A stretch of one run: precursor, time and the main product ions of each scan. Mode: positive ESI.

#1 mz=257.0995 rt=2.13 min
- STRONG (over 30%): 257.098
- MEDIUM (5 to 30%): 101.059 226.128 238.117 239.144
- WEAK (up to 5%): 98.023 155.072 161.060 181.018 181.056 210.073 212.138 222.108 237.188

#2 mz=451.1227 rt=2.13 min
- STRONG (over 30%): 451.121
- MEDIUM (5 to 30%): 149.108 164.100 184.075 207.086 255.146 275.166 283.118 326.130 331.178 413.149 413.180 433.251 449.171

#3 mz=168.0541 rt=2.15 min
- STRONG (over 30%): 168.054
- MEDIUM (5 to 30%): 117.038 121.084 125.988 139.052 155.043 156.034
- WEAK (up to 5%): 84.956 113.033 144.966 149.019 150.993 151.098

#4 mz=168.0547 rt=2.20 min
- STRONG (over 30%): 84.959 168.055
- MEDIUM (5 to 30%): 120.968 125.984 126.036 133.014 139.051 144.004 144.945 148.056 151.098
- WEAK (up to 5%): 120.983 162.008

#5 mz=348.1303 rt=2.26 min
- STRONG (over 30%): 201.124 216.115 330.116 331.122 346.176
- MEDIUM (5 to 30%): 141.080 175.109 196.071 213.087 215.088 226.060 240.983 302.046 325.078

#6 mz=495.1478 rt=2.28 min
- STRONG (over 30%): 495.145
- MEDIUM (5 to 30%): 211.099 279.146 375.203 376.194 462.178 477.223 492.259 493.179
- WEAK (up to 5%): 142.940 148.122 254.075 485.771 493.123

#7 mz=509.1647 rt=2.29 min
- STRONG (over 30%): 509.163
- MEDIUM (5 to 30%): 86.097 131.039 213.046 239.085 268.067 345.136 345.702 375.205 389.227 448.985 463.026 468.572 494.195

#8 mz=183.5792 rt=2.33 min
- STRONG (over 30%): 161.064
- MEDIUM (5 to 30%): 113.038 126.045 135.049 139.050 145.018 148.052 162.071 163.027 164.033 181.034
- WEAK (up to 5%): 122.042 142.086 163.061

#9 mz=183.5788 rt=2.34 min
- STRONG (over 30%): 161.065
- MEDIUM (5 to 30%): 121.160 126.045 137.871 139.052 145.017 148.056 159.970 163.028 181.040
- WEAK (up to 5%): 114.967 143.001 151.062 164.037

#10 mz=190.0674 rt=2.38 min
- STRONG (over 30%): 161.061 190.067
- MEDIUM (5 to 30%): 82.050 117.017 126.042 128.048 137.039 139.051 146.057 148.056 152.059 161.006 168.050 169.041

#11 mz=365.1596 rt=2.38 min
- STRONG (over 30%): 363.162
- MEDIUM (5 to 30%): 305.157
- WEAK (up to 5%): 306.159

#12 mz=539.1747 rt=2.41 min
- STRONG (over 30%): 539.178
- MEDIUM (5 to 30%): 406.101 419.223 437.239
- WEAK (up to 5%): 213.132 223.030 253.158 322.116 412.180 414.162 428.651 536.302 537.156 537.213

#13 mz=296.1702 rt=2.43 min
- STRONG (over 30%): 279.143 296.169
- MEDIUM (5 to 30%): 87.045 89.058 103.038 131.069 147.063 165.112 175.093 175.126 177.112 191.089 240.155 251.147

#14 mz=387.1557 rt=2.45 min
- STRONG (over 30%): 89.059 133.086 371.227
- MEDIUM (5 to 30%): 177.112 372.230 387.157
- WEAK (up to 5%): 87.041 90.062 134.088 221.138 265.163 283.173 327.202 371.145

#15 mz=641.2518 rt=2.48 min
- STRONG (over 30%): 371.227
- MEDIUM (5 to 30%): 89.059 133.085 156.010 177.111 271.030 372.233
- WEAK (up to 5%): 90.062 221.140 265.159 272.040 273.032 283.175 373.233

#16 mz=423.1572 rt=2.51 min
- STRONG (over 30%): 421.167 423.160
- MEDIUM (5 to 30%): 363.159
- WEAK (up to 5%): 145.016 177.111 204.071 209.133 209.998 248.085 277.096 365.143 380.028 406.130 408.349

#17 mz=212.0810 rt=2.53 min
- STRONG (over 30%): 212.082
- MEDIUM (5 to 30%): 110.097 139.051 146.041 148.061 151.116 152.078 155.069 161.065 172.027 179.066 193.128 195.125 203.050

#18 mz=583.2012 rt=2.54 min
- STRONG (over 30%): 567.274 583.204
- MEDIUM (5 to 30%): 163.035 193.020 463.252 465.108 481.260 482.266 483.266 564.126 567.309 568.274 581.142 581.283

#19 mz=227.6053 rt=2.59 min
- STRONG (over 30%): 161.064 183.078 205.092
- MEDIUM (5 to 30%): 85.064 145.016 148.056 163.026 181.040 189.042 191.102 207.053 209.117
- WEAK (up to 5%): 126.041 225.062

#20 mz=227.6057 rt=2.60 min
- STRONG (over 30%): 161.064 183.077 205.091 207.054
- MEDIUM (5 to 30%): 139.052 145.017 148.061 152.059 163.028 181.040 189.044 225.065
- WEAK (up to 5%): 89.060 135.955

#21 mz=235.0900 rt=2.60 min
- STRONG (over 30%): 147.039 161.065 235.091
- MEDIUM (5 to 30%): 129.100 133.014 145.022 146.039 174.071 178.998 184.140 194.998 205.094 222.073 226.098

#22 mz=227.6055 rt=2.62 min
- STRONG (over 30%): 161.064 183.077 205.093
- MEDIUM (5 to 30%): 126.041 138.887 145.015 163.027 163.113 170.209 174.071 181.038 189.041 207.054 225.066

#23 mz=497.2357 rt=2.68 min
- STRONG (over 30%): 495.241 497.237
- WEAK (up to 5%): 137.059 143.033 277.091 319.136 323.106 353.073 407.193

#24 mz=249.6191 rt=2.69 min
- STRONG (over 30%): 161.063 205.092 207.054 227.104 233.070
- MEDIUM (5 to 30%): 145.018 163.028 174.075 181.037 183.080 189.045 196.089 225.062 228.105

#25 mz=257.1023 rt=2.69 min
- STRONG (over 30%): 257.104
- MEDIUM (5 to 30%): 89.056 147.035 160.049 178.994 182.054 183.079 191.069 204.071 205.021 212.079 226.081 235.092 250.044

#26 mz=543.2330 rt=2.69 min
- STRONG (over 30%): 497.227
- MEDIUM (5 to 30%): 207.055 233.069 251.083 277.096 403.094 453.201 498.232 499.236 523.276 541.284
- WEAK (up to 5%): 303.114 322.127 365.135

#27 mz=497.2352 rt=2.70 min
- STRONG (over 30%): 495.241 497.236
- WEAK (up to 5%): 437.236

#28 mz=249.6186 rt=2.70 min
- STRONG (over 30%): 161.064 183.077 205.090 207.053 227.103 233.068
- MEDIUM (5 to 30%): 145.016 163.029 174.073 181.038 189.044 196.087 225.063 228.105

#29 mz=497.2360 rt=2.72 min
- STRONG (over 30%): 495.241
- MEDIUM (5 to 30%): 437.235 497.240
- WEAK (up to 5%): 438.240

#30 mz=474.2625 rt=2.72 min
- STRONG (over 30%): 89.059 133.085 459.280
- MEDIUM (5 to 30%): 177.111 221.138 460.283
- WEAK (up to 5%): 87.043 103.038 131.069 265.164 283.174 309.188 371.226 415.252

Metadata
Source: Homo sapiens
Mass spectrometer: maXis
Study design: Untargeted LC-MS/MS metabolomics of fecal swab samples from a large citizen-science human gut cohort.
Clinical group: unhealthy (not otherwise specified)
Material: feces
Extract: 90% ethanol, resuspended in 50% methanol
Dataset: AmericanGut3K dataset
